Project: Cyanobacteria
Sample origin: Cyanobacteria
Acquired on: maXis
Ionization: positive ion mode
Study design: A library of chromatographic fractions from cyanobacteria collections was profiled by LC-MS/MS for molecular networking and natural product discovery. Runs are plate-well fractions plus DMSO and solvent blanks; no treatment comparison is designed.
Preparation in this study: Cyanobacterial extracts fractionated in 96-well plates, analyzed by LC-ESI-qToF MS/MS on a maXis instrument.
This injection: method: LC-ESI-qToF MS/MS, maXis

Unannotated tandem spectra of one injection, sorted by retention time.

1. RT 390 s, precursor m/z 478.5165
tall (over 30%) at m/z 159.073 285.131 351.672 363.209 397.178 407.193 417.107 434.253 457.258 469.896 476.299.
medium (5 to 30%) at m/z 211.035 248.173 285.168 289.140 337.057 344.710 347.931 390.201 435.276 448.280 449.288 456.688.

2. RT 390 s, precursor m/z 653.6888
tall (over 30%) at m/z 158.960 183.121 243.121 251.078 257.136 267.113 287.158 301.128 328.902 349.793 373.251 375.201 410.194 429.218 495.765 500.259 521.200 552.778 568.221 584.135 591.066 611.354 614.136 629.747 645.898 650.447 651.224 651.402.

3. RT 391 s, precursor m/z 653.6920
tall (over 30%) at m/z 151.014 226.952 228.140 229.999 255.111 265.195 288.130 289.245 347.212 369.199 371.217 414.858 436.019 440.768 453.157 461.202 521.163 524.285 532.257 536.834 567.187 576.418 602.544 636.477 645.884 650.456 651.410 651.447.

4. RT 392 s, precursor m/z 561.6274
tall (over 30%) at m/z 131.113 142.931 261.111 262.264 288.915 306.177 309.119 320.847 326.805 478.807 519.512 522.228 534.982.

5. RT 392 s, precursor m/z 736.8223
tall (over 30%) at m/z 165.090 226.945 261.223 281.905 282.172 287.235 305.242 307.201 335.131 339.249 382.940 413.255 435.217 449.180 492.289 506.295 561.647 563.020 622.289 626.262 643.065 657.128 661.768 666.065 709.753.

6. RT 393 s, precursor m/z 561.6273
tall (over 30%) at m/z 95.086 122.051 220.924 226.950 244.895 281.717 288.917 298.141 342.223 372.986 374.174 412.975 419.177 424.889 447.893 458.432 478.849 481.142 485.368 512.122 522.177 530.352 539.219 544.732 549.395 558.011 558.354 559.507.

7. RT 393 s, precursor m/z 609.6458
tall (over 30%) at m/z 144.063 147.095 199.094 226.951 227.125 233.074 245.007 253.134 364.271 379.908 381.162 381.300 391.211 408.849 430.910 447.178 460.766 492.990 493.295 530.838 540.861 543.762 546.312 598.738 606.422 607.317 607.379 607.494.

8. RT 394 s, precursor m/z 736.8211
tall (over 30%) at m/z 158.961 177.112 192.145 221.135 226.947 261.223 262.221 323.192 353.221 396.966 400.200 409.807 456.747 503.089 532.843 560.180 572.920 604.277 610.810 612.282 639.249 651.960 658.867 667.240 678.964 698.504 719.498 728.056.

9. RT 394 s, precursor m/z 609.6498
tall (over 30%) at m/z 158.965 195.083 226.965 278.208 321.106 331.211 344.162 381.301 381.857 408.016 418.655 420.914 433.847 439.356 522.827 540.185 543.613 543.775 547.931 558.927 567.095 567.318 569.747 570.227 570.265 598.188 607.318 607.376.

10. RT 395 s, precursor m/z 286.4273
tall (over 30%) at m/z 135.114 144.070 193.194 215.904 254.970 258.900 265.903 270.250 273.897 284.291 284.338.

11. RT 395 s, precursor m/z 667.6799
tall (over 30%) at m/z 216.917 226.065 226.950 233.165 234.002 368.335 405.167 435.864 439.193 451.789 455.272 519.769 552.234 554.253 555.237 567.217 581.285 582.253 583.249 600.980 630.340 651.822 664.297 665.411.
medium (5 to 30%) at m/z 421.907 539.237 566.233 596.379.

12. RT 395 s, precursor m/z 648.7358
tall (over 30%) at m/z 121.066 209.117 214.121 219.115 220.930 225.144 261.216 306.138 322.148 329.916 375.214 376.236 397.176 420.857 435.149 448.837 448.921 472.902 481.797 511.023 513.245 553.221 581.338 600.878 627.042 631.432 631.490 646.357.

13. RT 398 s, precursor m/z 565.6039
tall (over 30%) at m/z 158.956 189.010 199.088 226.056 226.942 226.966 227.116 232.931 270.315 271.147 277.147 331.175 352.851 406.743 409.138 426.866 428.875 430.909 447.796 473.036 487.136 522.221 526.820 562.390 563.353 563.421 563.854.

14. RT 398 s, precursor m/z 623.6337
tall (over 30%) at m/z 231.095 235.129 243.117 326.865 341.226 355.213 358.883 378.876 385.704 444.845 466.180 470.862 510.812 519.320 519.891 525.806 531.764 549.913 560.810 579.736 581.314 604.417 609.925 615.323.

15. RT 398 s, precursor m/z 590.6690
tall (over 30%) at m/z 96.879 133.079 158.958 171.071 177.110 235.138 243.052 250.110 253.150 261.001 288.920 303.144 306.887 313.278 350.284 384.080 410.939 423.129 434.236 445.332 447.247 450.161 502.807 527.830 563.037 573.402 578.640 588.423.

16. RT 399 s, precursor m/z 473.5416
tall (over 30%) at m/z 144.076 158.969 171.058 194.096 195.143 204.003 248.109 277.109 292.137 293.891 296.099 319.161 361.219 377.072 380.783 401.852 405.254 408.864 410.236 417.262 428.165 449.236 449.742 470.283 470.786 471.282 471.370 471.787.

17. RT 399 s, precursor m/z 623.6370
tall (over 30%) at m/z 136.007 190.921 198.086 201.123 226.952 242.102 251.079 276.934 282.986 335.173 372.830 411.418 417.210 450.265 459.445 486.863 525.157 536.803 564.618 592.268 601.285 604.304 609.367 620.435.

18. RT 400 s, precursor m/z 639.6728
tall (over 30%) at m/z 133.097 158.963 184.220 216.925 220.932 226.950 255.046 277.175 291.957 293.019 294.243 301.209 358.407 359.961 367.158 375.205 381.657 439.154 473.216 486.867 500.118 547.309 549.202 563.776 569.098 575.244 609.608 636.460.

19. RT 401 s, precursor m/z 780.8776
tall (over 30%) at m/z 131.091 226.953 235.131 324.164 327.926 348.211 348.876 369.048 374.026 405.198 430.905 433.273 440.815 467.855 469.786 508.865 614.798 644.444 647.949 681.899 702.704 705.762 706.253 710.119 731.418 739.886 753.419 779.302.

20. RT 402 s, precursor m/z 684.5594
tall (over 30%) at m/z 567.221 568.229 582.248 583.251.
medium (5 to 30%) at m/z 226.946 228.961 414.872 420.146 459.723 489.782 518.197 523.230 528.053 533.216 534.221 535.225 537.253 538.220 539.225 540.232 553.249 554.247 565.243 569.231 584.257 613.137 624.253 638.805.

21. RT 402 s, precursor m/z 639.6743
tall (over 30%) at m/z 170.195 220.930 286.950 288.912 298.911 362.923 376.860 427.375 502.824 534.892 537.519 550.864 571.771 578.605 580.823 591.407 594.071 594.227 632.183.

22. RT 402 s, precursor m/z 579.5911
tall (over 30%) at m/z 197.079 207.073 213.083 226.952 241.061 294.937 306.245 329.166 365.186 373.134 375.159 375.922 418.866 424.886 472.196 491.682 496.809 520.337 523.244 572.733 577.309 577.362 577.553 577.801.

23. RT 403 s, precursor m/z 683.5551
tall (over 30%) at m/z 343.143 512.238 553.242 567.222 582.247 583.257.
medium (5 to 30%) at m/z 158.962 201.103 215.104 226.950 283.101 283.975 359.120 363.253 421.187 489.201 511.239 533.216 539.219 555.248 566.706 568.239 591.770 602.838 637.169 652.786 662.272 678.319.

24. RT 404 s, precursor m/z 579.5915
tall (over 30%) at m/z 108.935 116.104 135.051 197.074 198.076 220.942 227.121 297.035 303.206 307.189 329.157 331.138 334.885 345.144 355.124 357.130 373.184 374.154 393.812 393.851 419.188 431.094 467.903 482.816 504.288 507.260 544.020 576.334.

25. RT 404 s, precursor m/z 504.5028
tall (over 30%) at m/z 138.053 249.141 264.115 266.142 282.930 350.151 377.019 379.189 380.159 381.195 383.662 391.147 399.177 402.204 406.730 414.832 415.184 420.187 433.193 434.211 436.927 438.200 442.221 443.175 457.230 466.783 481.150 502.311.

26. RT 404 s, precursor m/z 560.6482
tall (over 30%) at m/z 82.884 151.140 154.048 165.086 170.089 186.083 226.951 259.165 264.960 270.305 288.920 290.928 331.165 353.924 359.186 360.161 403.250 409.943 431.189 435.917 465.157 469.174 481.709 543.408 544.397 544.438.

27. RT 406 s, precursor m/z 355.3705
tall (over 30%) at m/z 288.921 353.212 353.265.
medium (5 to 30%) at m/z 77.031 139.055 148.016 148.081 170.858 218.920 220.935 224.926 226.957 240.990 250.107 259.088 265.206 279.220 282.134 295.279 298.316 314.677 327.196 331.301 332.733 334.063 336.238 352.764 353.351.

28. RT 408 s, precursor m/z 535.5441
tall (over 30%) at m/z 100.076 161.089 166.008 169.057 189.038 198.098 226.952 248.893 262.927 263.133 266.141 281.066 322.066 329.153 350.154 351.155 367.117 387.192 407.236 454.465 468.748 474.205 475.293 479.292 479.801 489.999 517.009 533.389.

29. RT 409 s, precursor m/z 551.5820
tall (over 30%) at m/z 133.084 167.084 220.008 226.954 248.919 270.977 305.918 320.201 339.061 397.240 418.888 445.718 449.271 467.840 471.099 481.308 486.868 503.668 506.804 508.584 519.823 521.340 527.085 532.540 548.338 549.190 549.241 549.305.

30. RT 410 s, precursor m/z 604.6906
tall (over 30%) at m/z 121.064 133.088 155.060 165.102 196.132 214.154 226.947 262.224 262.914 288.916 305.163 305.241 306.249 315.182 332.237 356.918 361.996 379.039 400.988 446.908 447.253 466.876 537.128 578.865 579.152 587.416 589.416 601.160.

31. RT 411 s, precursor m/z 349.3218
tall (over 30%) at m/z 220.140 221.113 221.142 301.176 347.222.
medium (5 to 30%) at m/z 132.985 133.059 135.051 169.130 181.077 186.926 213.121 223.130 226.047 235.127 260.164 261.171 270.311 285.194 289.177 292.244 296.186 302.180 304.951 311.161 318.906 333.220 347.148.

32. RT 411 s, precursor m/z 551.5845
tall (over 30%) at m/z 308.146 522.228 548.321 549.323.
medium (5 to 30%) at m/z 139.056 142.080 164.027 188.980 190.900 195.121 199.094 237.117 260.192 308.174 309.185 312.124 345.230 371.078 381.161 425.215 458.291 459.997 464.034 471.147 477.298 486.824 486.870 533.261.

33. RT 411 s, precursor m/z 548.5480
tall (over 30%) at m/z 105.063 216.092 216.821 308.144 323.220 324.143 344.219 381.173 409.230 452.258 476.300 477.301 530.317 540.338.
medium (5 to 30%) at m/z 166.999 176.065 186.084 227.884 253.124 263.121 281.092 310.154 331.164 344.262 380.161 398.883 451.209 479.846.

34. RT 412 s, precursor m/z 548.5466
tall (over 30%) at m/z 308.146 324.138 344.220 380.166 458.289 476.298 477.299.
medium (5 to 30%) at m/z 136.038 137.131 170.120 174.011 176.067 194.076 248.144 280.899 309.149 345.214 347.214 379.155 381.168 411.826 425.231 475.727 476.665 478.304 490.924 500.720 530.308.

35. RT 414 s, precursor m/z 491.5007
tall (over 30%) at m/z 176.157 288.920 424.894.
medium (5 to 30%) at m/z 198.070 225.042 226.951 290.918 342.881 354.924 365.157 367.131 377.919 395.230 420.896 424.808 429.175 435.069 438.208 455.279 455.778 461.144 467.103 471.284 488.354 488.717 489.100 489.166 489.331.

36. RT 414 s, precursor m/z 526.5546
tall (over 30%) at m/z 508.324 509.330.
medium (5 to 30%) at m/z 129.989 142.044 157.171 187.089 210.087 256.102 266.208 276.230 286.317 300.142 301.151 302.158 307.137 334.885 350.030 360.210 385.172 411.414 419.175 441.158 441.961 454.477 483.334 486.160 510.333 524.388.

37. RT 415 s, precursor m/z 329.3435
tall (over 30%) at m/z 117.069 119.088 134.998 145.118 149.061 149.090 157.096 181.109 187.141 194.938 209.119 216.147 219.138 231.200 232.931 239.177 241.076 249.188 257.208 260.920 263.036 282.134 286.311 287.203 299.200 313.206 327.138 327.377.

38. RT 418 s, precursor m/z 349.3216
tall (over 30%) at m/z 131.995 163.154 183.117 186.923 188.073 210.116 210.757 212.972 221.119 232.937 233.149 235.058 235.122 237.107 260.175 261.149 277.195 281.012 298.236 301.172 307.161 308.156 325.122 329.203 329.705 331.257 347.213 347.273.

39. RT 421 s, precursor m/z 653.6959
tall (over 30%) at m/z 136.073 156.946 226.949 227.158 227.959 255.934 279.979 284.331 306.210 309.296 315.875 329.209 330.203 347.162 387.183 408.212 408.804 424.891 434.435 445.160 504.320 541.911 560.075 579.252 590.847 633.300 644.627 651.412.

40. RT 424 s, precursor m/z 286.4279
tall (over 30%) at m/z 284.329.
medium (5 to 30%) at m/z 122.888 141.166 143.044 148.973 155.186 169.047 179.960 219.990 220.933 225.123 230.792 242.165 243.061 248.244 263.162 263.747 266.270 267.112 268.293 269.295 284.294.

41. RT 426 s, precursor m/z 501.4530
tall (over 30%) at m/z 381.200 441.224.
medium (5 to 30%) at m/z 135.056 321.181 353.199 382.206 413.230 414.232 442.225 443.224 481.195.
short (up to 5%) at m/z 54.974 66.884 133.063 139.142 145.101 157.098 162.010 177.167 217.137 224.899 226.949 253.162 289.146 300.899 433.345 463.232 472.200.

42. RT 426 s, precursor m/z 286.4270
tall (over 30%) at m/z 284.297 284.329.
medium (5 to 30%) at m/z 127.144 132.987 143.883 158.123 216.920 231.893 237.110 237.144 243.110 268.301.

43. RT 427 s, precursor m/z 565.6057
tall (over 30%) at m/z 155.063 173.081 184.110 226.947 245.128 263.120 271.147 282.164 310.891 340.300 362.928 364.924 371.269 418.858 430.921 436.931 459.037 483.781 505.765 521.830 527.340 533.288 536.846 549.441 551.509 559.134 563.288 563.349.

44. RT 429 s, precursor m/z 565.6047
tall (over 30%) at m/z 158.962 188.065 189.106 226.951 227.950 319.184 329.215 348.075 350.742 358.868 362.915 391.175 402.269 421.224 424.920 429.972 435.814 449.254 452.847 467.246 472.803 478.113 505.891 509.904 510.916 547.126 549.297 559.817.

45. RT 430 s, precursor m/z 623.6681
tall (over 30%) at m/z 102.064 221.188 226.948 236.936 258.925 263.130 274.140 288.913 369.232 422.323 433.188 435.120 477.861 487.026 504.213 539.182 560.763 573.177 577.812 602.610 604.447 606.451 613.330 615.876 620.441 621.027 621.357 621.435.

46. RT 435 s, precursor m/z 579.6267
tall (over 30%) at m/z 116.983 184.064 223.214 226.948 243.117 283.178 308.884 313.257 323.120 340.830 421.265 437.810 442.892 494.265 502.401 511.033 532.269 542.820 543.316 553.279 575.815 576.221 576.416 577.305 577.347 577.416 577.515 577.865.

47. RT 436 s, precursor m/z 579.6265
tall (over 30%) at m/z 179.176 198.088 239.233 265.065 287.150 350.892 388.214 398.344 421.237 422.234 424.892 427.151 445.152 494.265 494.822 500.259 507.275 510.835 512.302 524.189 548.538 554.293 564.866 575.414 577.301 577.361 577.521 577.865.

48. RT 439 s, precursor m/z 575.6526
tall (over 30%) at m/z 173.013 200.951 203.030 214.917 215.125 226.945 233.077 251.102 256.766 263.121 270.126 285.241 287.150 288.886 305.160 315.176 329.002 352.261 367.087 373.889 422.823 431.066 462.942 474.522 476.318 491.141 503.276 527.341.

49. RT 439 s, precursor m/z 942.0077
tall (over 30%) at m/z 90.981 210.899 226.953 288.940 398.844 454.249 479.285 556.479 616.771 626.728 656.127 661.997 669.117 685.365 685.413 686.380 736.483 749.647 761.664 761.857 774.259 796.857 801.710 817.093 853.669 874.780 882.660 914.536.

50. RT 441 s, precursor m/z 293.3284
tall (over 30%) at m/z 158.960 160.133 226.949 291.161.
medium (5 to 30%) at m/z 74.006 90.021 131.083 156.088 156.912 177.166 182.968 191.074 200.887 205.160 218.939 231.876 232.022 232.908 234.953 259.160 291.110 291.200.

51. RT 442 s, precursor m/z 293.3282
tall (over 30%) at m/z 158.963 160.130 226.952 291.154.
medium (5 to 30%) at m/z 116.987 119.987 145.101 149.134 161.053 161.138 166.085 174.895 182.083 187.144 196.143 207.082 214.918 219.139 223.160 225.165 236.866 251.194 252.122 255.947 271.076 285.938 291.196 291.220.
